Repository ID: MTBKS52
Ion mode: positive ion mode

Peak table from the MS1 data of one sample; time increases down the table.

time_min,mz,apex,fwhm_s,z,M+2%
13.95,111.523,6.3e1,57,-,-
13.96,143.962,6.2e1,30,-,-
13.97,125.980,1.4e1,5,-,-
13.98,284.895,2.1e1,8,-,-
13.98,158.963,1.7e1,9,-,-
13.99,243.876,4.0e1,19,-,-
13.99,140.993,3.6e1,6,-,-
13.99,241.875,1.3e1,5,-,-
14.00,144.986,2.1e1,6,-,-
14.00,184.983,7.3e1,24,-,-
14.00,186.976,3.7e1,14,-,-
14.00,141.957,1.7e1,4,-,-
14.00,114.016,1.3e1,4,-,-
14.01,417.210,4.3e1,3,-,-
14.01,101.075,2.1e1,20,-,-
14.02,256.916,1.2e1,5,-,-
14.04,113.970,1.5e1,4,-,-
14.05,112.520,3.7e1,53,-,-
14.05,223.984,2.2e1,10,-,-
14.05,263.226,5.4e1,6,-,-
14.05,145.955,2.9e1,13,-,-
14.05,142.986,1.8e1,3,-,-
14.07,337.255,6.7e1,12,-,-
14.08,243.875,4.6e1,7,-,-
14.08,144.986,1.4e1,5,-,-
14.09,457.209,2.5e1,5,-,-
14.10,355.268,3.4e1,6,-,-
14.10,100.016,2.0e1,12,-,-
14.10,245.208,1.7e1,2,-,-
14.11,417.217,3.8e1,10,-,-
14.13,374.283,7.0e1,4,1,-
14.13,332.124,2.8e1,4,-,-
14.13,101.075,2.1e1,7,-,-
14.14,338.136,2.7e1,7,-,-
14.14,437.044,1.2e1,3,-,-
14.15,435.051,1.6e1,7,-,-
14.15,443.302,1.4e1,3,-,-
14.15,492.414,1.3e1,4,-,-
14.15,109.107,1.2e1,4,-,-
14.16,284.900,2.6e1,4,-,-
14.16,223.980,1.7e1,6,-,-
14.16,261.210,4.7e1,5,-,-
14.16,182.960,3.4e1,6,-,-
14.16,457.200,2.2e1,5,-,-
14.16,100.017,2.0e1,9,-,-
14.16,491.139,1.9e1,5,-,-
14.16,109.103,1.8e1,4,-,-
14.21,113.972,1.4e1,9,-,-
14.21,101.511,1.4e1,6,-,-
14.22,158.960,1.4e1,4,-,-
14.22,182.960,2.6e1,3,-,-
14.23,223.984,2.4e1,5,-,-
14.24,728.457,1.4e1,4,-,-
14.24,452.393,1.3e1,3,-,-
14.24,480.440,1.2e1,4,-,-
14.25,531.364,5.7e1,5,-,-
14.25,186.979,3.0e1,5,-,-
14.25,734.404,2.3e1,4,-,-
14.25,384.167,1.9e1,6,-,-
14.26,733.388,5.4e1,5,-,-
14.26,352.300,2.1e1,6,-,-
14.27,141.982,4.4e1,10,-,-
14.27,143.961,6.2e1,25,-,-
14.27,532.356,1.9e1,5,-,-
14.28,600.369,4.5e1,5,-,-
14.28,615.349,3.8e1,4,-,-
14.28,113.021,3.1e1,3,-,-
14.28,618.370,2.3e1,4,-,-
14.28,145.957,2.2e1,6,-,-
14.29,263.228,3.2e1,6,-,-
14.29,672.386,1.9e1,7,-,-
14.30,599.358,5.1e1,7,-,-
14.30,616.359,4.8e1,3,-,-
14.30,337.257,3.6e1,7,-,-
14.30,417.218,2.7e1,5,-,-
14.31,634.359,3.6e1,5,-,-
14.31,101.509,1.6e1,6,-,-
14.31,839.425,1.4e1,3,-,-
14.31,482.419,1.4e1,4,-,-
14.32,115.967,2.4e1,3,-,-
14.32,536.473,1.2e1,10,-,-
14.33,184.986,6.8e1,6,-,-
14.33,466.410,2.2e1,3,-,-
14.33,110.023,1.8e1,10,-,-
14.33,457.199,1.5e1,4,-,-
14.33,243.879,4.5e1,14,-,-
14.34,284.907,2.3e1,3,-,-
14.35,311.247,4.8e1,5,-,-
14.35,452.377,1.4e1,9,-,-
14.35,594.558,1.3e1,4,-,-
14.36,142.988,2.4e1,4,-,-
14.36,483.241,1.9e1,4,-,-
14.36,636.602,1.4e1,6,-,-
14.38,113.018,3.9e1,16,-,-
14.38,186.982,3.4e1,3,-,-
14.39,574.487,1.2e1,5,-,-
14.40,541.148,3.1e1,4,-,-
14.40,579.240,1.4e1,5,-,-
14.41,223.981,2.5e1,8,-,-
14.41,562.490,1.2e1,7,-,-
14.41,504.441,1.2e1,6,-,-
14.42,115.970,2.6e1,7,-,-
14.42,965.445,1.3e1,2,-,-
14.43,564.495,1.6e1,7,-,-
14.44,536.149,1.5e1,3,-,-
14.44,507.221,1.5e1,4,-,-
14.44,337.258,2.8e1,3,-,-
14.44,540.512,1.6e1,6,-,-
14.46,145.958,3.5e1,5,-,-
14.46,245.871,2.1e1,3,-,-
14.46,417.218,1.8e1,7,-,-
14.46,550.493,1.5e1,5,-,-
14.48,592.530,1.8e1,4,-,-
14.49,540.157,2.7e1,4,-,-
14.49,512.200,1.4e1,4,-,-
14.49,374.279,1.4e1,4,-,-
14.49,510.457,1.2e1,7,-,-
14.49,271.090,3.5e1,5,-,-
14.49,110.019,1.6e1,9,-,-
14.49,548.468,1.6e1,10,-,-
14.49,636.573,1.2e1,6,-,-
14.50,100.013,1.8e1,7,-,-
14.50,527.192,1.5e1,9,-,-
14.51,186.979,3.4e1,8,-,-
14.51,506.438,1.9e1,10,-,-
14.51,284.903,1.9e1,6,-,-
14.51,433.199,1.3e1,3,-,-
14.51,650.601,1.3e1,5,-,-
14.52,685.071,1.6e1,5,-,-
14.53,639.081,3.1e1,4,-,-
14.54,608.569,1.9e1,4,-,-
14.54,527.206,1.7e1,4,-,-
14.54,522.465,1.7e1,7,-,-
14.55,270.589,2.5e1,10,-,-
14.55,101.016,1.3e1,9,-,-
14.55,478.412,1.2e1,6,-,-
14.55,243.875,4.4e1,8,-,-
14.55,141.987,3.2e1,3,-,-
14.55,965.438,2.9e1,9,-,-
14.56,508.449,1.6e1,4,-,-
14.57,578.145,1.9e1,4,-,-
14.58,540.151,4.9e1,10,-,-
14.58,142.993,2.1e1,7,-,-
14.58,590.517,1.9e1,4,-,-
14.58,511.180,1.6e1,7,-,-
14.59,290.593,3.0e1,6,-,-
14.59,165.992,1.9e1,3,-,-
14.59,433.204,1.4e1,7,-,-
14.59,573.475,1.2e1,4,-,-
14.60,568.530,2.2e1,4,-,-
14.60,607.141,1.8e1,8,-,-
14.60,634.573,1.7e1,6,-,-
14.60,588.509,1.3e1,10,-,-
14.61,271.084,3.9e1,12,-,-
14.61,482.435,2.1e1,4,-,-
14.61,291.592,2.0e1,6,-,-
14.61,538.152,1.5e1,4,-,-
14.61,618.549,1.5e1,4,-,-
14.61,644.553,1.4e1,6,-,-
14.62,506.219,6.1e1,7,-,-
14.62,554.521,1.8e1,5,-,-
14.62,580.172,1.3e1,7,-,-
14.63,494.443,2.0e1,3,-,-
14.63,110.022,1.6e1,12,-,-
14.64,184.984,7.3e1,12,-,-
14.64,291.599,2.3e1,8,-,-
14.64,648.567,1.4e1,5,-,-
14.65,483.238,4.6e1,6,-,-
14.65,245.864,2.1e1,5,-,-
14.66,483.247,3.9e1,8,-,-
14.66,639.079,3.4e1,9,-,-
14.66,312.248,3.0e1,4,-,-
14.66,721.316,2.8e1,2,-,-
14.66,492.418,1.9e1,8,-,-
14.66,142.995,1.7e1,3,-,-
14.66,683.305,1.6e1,4,-,-
14.66,389.114,1.5e1,3,-,-
14.66,516.420,1.4e1,4,-,-
14.66,737.297,3.4e1,4,-,-
14.66,738.325,2.8e1,4,-,-
14.66,101.011,1.2e1,9,-,-
14.67,510.458,1.8e1,7,-,-
14.68,731.376,5.9e1,6,1,-
14.68,620.573,2.1e1,4,-,-
14.68,534.472,1.8e1,5,-,-
14.69,284.901,3.2e1,5,-,-
14.69,578.519,2.6e1,6,-,-
14.70,143.962,5.8e1,13,-,-
14.70,622.560,2.3e1,4,-,-
14.71,115.968,2.3e1,12,-,-
14.71,592.549,2.3e1,6,-,-
14.71,165.990,1.7e1,4,-,-
14.71,967.453,4.4e1,5,-,-
14.71,990.423,1.4e1,6,-,-
14.72,314.263,7.3e1,4,-,-
14.72,508.452,2.5e1,7,-,-
14.73,616.533,2.0e1,4,-,-
14.74,506.219,5.2e1,10,-,-
14.74,540.161,4.3e1,3,-,-
14.74,536.471,2.5e1,6,-,-
